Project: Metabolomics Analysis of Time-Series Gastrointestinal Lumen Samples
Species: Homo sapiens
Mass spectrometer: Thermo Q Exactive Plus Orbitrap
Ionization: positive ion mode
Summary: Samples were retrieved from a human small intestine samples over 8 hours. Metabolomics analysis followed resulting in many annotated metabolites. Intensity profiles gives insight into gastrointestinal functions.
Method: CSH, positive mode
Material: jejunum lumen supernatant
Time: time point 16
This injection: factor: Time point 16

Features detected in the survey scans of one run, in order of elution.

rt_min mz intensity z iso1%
10.35 139.1235 7.8e5 - -
10.39 158.0353 1.6e5 - -
10.42 180.1603 1.3e5 - -
10.43 139.1235 7.4e5 - -
10.43 422.3279 1.4e5 - -
10.43 138.0919 1.3e5 - -
10.43 1350.3757 1.8e5 1 109
10.43 431.2399 1.2e5 - -
10.43 447.9056 1.2e5 - -
10.43 218.1523 1.1e5 - -
10.44 196.1599 1.7e5 - -
10.45 216.0815 1.4e5 - -
10.46 214.1163 1.8e5 - -
10.47 602.8626 1.3e5 - -
10.49 139.1235 7.3e5 - -
10.49 727.5818 5.8e5 - -
10.49 1101.8860 3.0e5 1 59
10.49 706.6525 2.3e5 1 48
10.49 1400.2253 1.6e5 1 120
10.49 687.6073 1.4e5 1 38
10.49 284.9114 1.3e5 - -
10.49 924.6918 1.2e5 1 40
10.51 198.1968 1.5e5 - -
10.51 215.1058 1.5e5 - -
10.52 214.1466 7.5e5 - -
10.52 142.0044 4.5e5 - -
10.52 217.0987 1.4e5 - -
10.52 728.5851 2.1e5 - -
10.52 801.6967 1.2e5 - -
10.53 409.3845 4.4e5 1 26
10.56 214.0679 2.3e5 - -
10.56 214.1165 1.9e5 - -
10.56 671.5765 1.7e5 - -
10.57 214.0331 7.8e5 - -
10.57 227.9561 1.4e5 - -
10.58 214.1499 6.8e5 - -
10.58 139.1235 7.8e5 - -
10.58 297.2632 1.6e5 - -
10.58 291.2443 1.3e5 - -
10.58 854.8313 1.2e5 - -
